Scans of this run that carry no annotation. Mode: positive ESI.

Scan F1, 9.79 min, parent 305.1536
ms2:
- [80.0514, 6]
- [87.9757, 9]
- [91.0558, 15]
- [168.0419, 8]
- [179.1020, 8]
- [190.0226, 16]
- [212.2381, 23]
- [238.1381, 8]
- [303.1384, 19]
- [305.1555, 100]

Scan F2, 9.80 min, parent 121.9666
ms2:
- [121.8935, 14]
- [121.9640, 100]
- [122.0310, 11]
- [122.0452, 18]
- [122.0700, 30]
- [122.0928, 43]

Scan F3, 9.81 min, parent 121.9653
ms2:
- [105.0698, 22]
- [121.9663, 100]

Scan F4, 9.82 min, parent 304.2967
ms2:
- [91.0516, 25]
- [104.9933, 20]
- [114.0642, 13]
- [118.0752, 17]
- [158.9641, 22]
- [167.0093, 14]
- [190.0165, 25]
- [212.2393, 17]
- [289.1096, 15]
- [304.2999, 100]

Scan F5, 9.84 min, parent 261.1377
ms2:
- [115.0494, 85]
- [162.1234, 100]
- [245.1035, 78]

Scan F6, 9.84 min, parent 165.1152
ms2:
- [84.0426, 4]
- [107.0610, 4]
- [123.0816, 10]
- [124.0864, 100]
- [125.0534, 4]
- [125.0884, 11]
- [137.1037, 4]
- [148.0908, 8]
- [149.0783, 4]
- [165.1116, 88]

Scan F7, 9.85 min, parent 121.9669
ms2:
- [81.0455, 15]
- [82.0641, 14]
- [95.0599, 11]
- [106.0660, 13]
- [121.9645, 100]

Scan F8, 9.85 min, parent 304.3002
ms2:
- [91.0550, 22]
- [188.0845, 11]
- [190.0185, 31]
- [208.1796, 13]
- [212.2418, 55]
- [302.1779, 16]
- [304.3016, 100]

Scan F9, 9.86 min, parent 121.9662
ms2:
- [82.0671, 17]
- [121.9668, 100]

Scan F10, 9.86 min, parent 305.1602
ms2:
- [91.0546, 15]
- [113.0571, 10]
- [212.2350, 16]
- [223.0201, 6]
- [258.0095, 8]
- [269.9375, 6]
- [305.1575, 100]

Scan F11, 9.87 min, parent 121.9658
ms2:
- [80.0511, 7]
- [82.0382, 8]
- [108.9453, 7]
- [121.9658, 100]

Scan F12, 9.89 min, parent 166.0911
ms2:
- [83.0606, 5]
- [110.0636, 3]
- [124.0878, 100]
- [125.0731, 7]
- [148.0888, 14]

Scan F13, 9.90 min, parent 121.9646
ms2:
- [82.0622, 6]
- [98.9498, 8]
- [121.9648, 100]

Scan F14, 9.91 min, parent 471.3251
ms2:
- [207.1122, 8]
- [233.0278, 6]
- [251.0817, 8]
- [369.2139, 9]
- [427.4025, 6]
- [468.4226, 25]
- [468.5371, 6]
- [469.3706, 7]
- [469.4528, 10]
- [471.3293, 100]

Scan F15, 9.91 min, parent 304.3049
ms2:
- [155.9574, 58]
- [168.0351, 31]
- [173.8400, 40]
- [178.1271, 29]
- [190.0165, 57]
- [212.2380, 100]

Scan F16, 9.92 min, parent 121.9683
ms2:
- [82.0623, 9]
- [83.0602, 6]
- [121.9670, 100]

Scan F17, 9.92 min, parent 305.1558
ms2:
- [91.0535, 20]
- [101.0706, 10]
- [165.1123, 10]
- [212.2423, 8]
- [214.2469, 7]
- [223.0974, 10]
- [238.1178, 9]
- [286.1474, 10]
- [303.1375, 18]
- [305.1571, 100]

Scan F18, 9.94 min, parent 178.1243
ms2:
- [119.0524, 13]
- [135.0914, 8]
- [161.0711, 12]
- [162.1035, 11]
- [178.1224, 100]

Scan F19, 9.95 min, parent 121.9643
ms2:
- [116.2516, 12]
- [121.9646, 100]

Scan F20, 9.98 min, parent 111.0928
ms2:
- [100.9461, 6]
- [111.0916, 100]

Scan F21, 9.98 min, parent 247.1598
ms2:
- [80.9463, 5]
- [87.9737, 6]
- [114.0664, 5]
- [124.0870, 100]
- [125.0912, 14]
- [151.0124, 5]
- [166.1142, 5]
- [206.1201, 9]
- [206.1483, 9]
- [231.0995, 8]

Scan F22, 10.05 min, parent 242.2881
ms2:
- [82.9348, 3]
- [85.1011, 11]
- [106.9497, 1]
- [132.9900, 3]
- [186.2185, 2]
- [199.2270, 2]
- [240.2309, 2]
- [242.2853, 100]

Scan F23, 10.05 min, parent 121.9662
ms2:
- [105.0402, 32]
- [121.9675, 100]

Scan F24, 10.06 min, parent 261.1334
ms2:
- [87.0422, 5]
- [90.9721, 9]
- [138.0993, 5]
- [156.9508, 4]
- [167.0649, 6]
- [261.1304, 100]

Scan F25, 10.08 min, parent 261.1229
ms2:
- [90.9778, 67]
- [121.9644, 53]
- [126.0304, 77]
- [158.9582, 83]
- [177.0558, 87]
- [184.0699, 73]
- [243.1082, 53]
- [259.2611, 100]

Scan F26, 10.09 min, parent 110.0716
ms2:
- [100.0121, 9]
- [108.0803, 5]
- [110.0711, 100]

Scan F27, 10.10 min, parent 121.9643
ms2:
- [83.0589, 5]
- [121.9659, 100]

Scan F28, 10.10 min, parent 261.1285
ms2:
- [135.0912, 7]
- [136.0851, 7]
- [141.0763, 6]
- [158.0609, 6]
- [258.9041, 5]
- [259.2637, 4]
- [261.1298, 100]

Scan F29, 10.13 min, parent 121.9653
ms2:
- [83.0605, 6]
- [95.0648, 5]
- [103.9521, 4]
- [121.9658, 100]

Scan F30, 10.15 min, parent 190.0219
ms2:
- [87.9758, 15]
- [104.0082, 100]
- [130.0313, 6]
- [138.0973, 5]
- [145.0610, 7]
- [147.0511, 7]
- [151.1077, 7]
- [172.0854, 9]

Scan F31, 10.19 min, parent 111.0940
ms2:
- [97.0090, 10]
- [99.5074, 8]
- [111.0931, 100]

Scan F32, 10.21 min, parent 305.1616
ms2:
- [91.0534, 29]
- [169.0313, 26]
- [172.9960, 33]
- [190.0239, 100]
- [212.2331, 78]
- [213.2490, 48]
- [249.0877, 28]
- [252.1176, 32]
- [258.0042, 28]
- [259.1107, 27]

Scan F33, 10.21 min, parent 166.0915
ms2:
- [82.0636, 3]
- [83.0607, 8]
- [84.0437, 2]
- [108.0804, 4]
- [124.0871, 100]
- [125.0885, 9]
- [148.0826, 4]
- [149.0787, 3]
- [150.0664, 3]
- [151.0136, 2]

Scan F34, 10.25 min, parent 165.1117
ms2:
- [83.0589, 7]
- [84.0426, 8]
- [123.0928, 4]
- [124.0856, 100]
- [125.0873, 5]
- [148.0812, 6]
- [149.0698, 8]

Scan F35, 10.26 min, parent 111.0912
ms2:
- [98.0007, 10]
- [111.0940, 100]

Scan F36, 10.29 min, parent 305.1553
ms2:
- [90.9796, 9]
- [91.0562, 16]
- [151.0121, 10]
- [168.0411, 19]
- [170.0298, 17]
- [190.0214, 13]
- [212.2406, 14]
- [216.9762, 10]
- [303.1439, 9]
- [305.1561, 100]

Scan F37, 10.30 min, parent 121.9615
ms2:
- [121.0777, 14]
- [121.9318, 5]
- [121.9673, 100]
- [122.0772, 13]
- [122.0949, 14]

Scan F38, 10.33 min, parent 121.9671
ms2:
- [83.1071, 17]
- [121.9651, 100]

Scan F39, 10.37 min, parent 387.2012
ms2:
- [82.9456, 4]
- [119.0746, 5]
- [231.0672, 5]
- [253.0601, 6]
- [312.9775, 5]
- [319.0555, 5]
- [334.1427, 4]
- [371.2303, 9]
- [385.2928, 21]
- [387.1986, 100]

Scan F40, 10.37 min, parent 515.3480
ms2:
- [87.0545, 55]
- [228.2355, 59]
- [237.9783, 51]
- [256.2655, 43]
- [273.2131, 61]
- [415.0464, 55]
- [447.0270, 43]
- [469.3162, 100]
- [470.3165, 47]
- [513.3217, 69]

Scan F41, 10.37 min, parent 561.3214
ms2:
- [192.9236, 8]
- [262.1472, 8]
- [322.9714, 10]
- [423.9696, 12]
- [427.2864, 9]
- [467.2032, 9]
- [559.1417, 10]
- [559.3828, 67]
- [559.5164, 45]
- [561.3293, 100]

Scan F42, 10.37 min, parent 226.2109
ms2:
- [80.9470, 7]
- [90.9764, 100]
- [92.9804, 7]
- [109.0276, 9]
- [111.1201, 11]
- [124.0814, 8]
- [158.0873, 11]
- [158.9484, 10]
- [158.9659, 35]
- [189.1036, 8]

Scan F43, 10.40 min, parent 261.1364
ms2:
- [126.0275, 53]
- [184.1435, 93]
- [200.1357, 51]
- [217.0392, 100]
- [245.1419, 40]

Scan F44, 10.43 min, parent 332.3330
ms2:
- [91.0593, 15]
- [150.0673, 8]
- [203.1037, 9]
- [240.2625, 5]
- [286.1185, 6]
- [332.3298, 100]

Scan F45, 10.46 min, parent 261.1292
ms2:
- [90.9760, 21]
- [124.0868, 5]
- [125.0314, 7]
- [126.0273, 9]
- [156.9471, 6]
- [191.9089, 4]
- [194.0572, 6]
- [259.1182, 3]
- [261.1311, 100]

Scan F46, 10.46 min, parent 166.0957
ms2:
- [83.0623, 7]
- [120.0794, 2]
- [122.0927, 4]
- [123.0785, 6]
- [124.0878, 100]
- [125.0754, 14]
- [148.1111, 4]
- [149.0898, 5]
- [166.0975, 92]

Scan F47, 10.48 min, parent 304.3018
ms2:
- [91.0536, 47]
- [108.9994, 13]
- [166.0136, 11]
- [168.0359, 17]
- [170.0389, 12]
- [190.0222, 30]
- [212.2096, 12]
- [212.2398, 20]
- [302.2993, 18]
- [304.3034, 100]

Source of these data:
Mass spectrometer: maXis
Study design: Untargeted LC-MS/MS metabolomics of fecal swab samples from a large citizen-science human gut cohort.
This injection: run type: blank
Dataset: AmericanGut3K dataset
MassIVE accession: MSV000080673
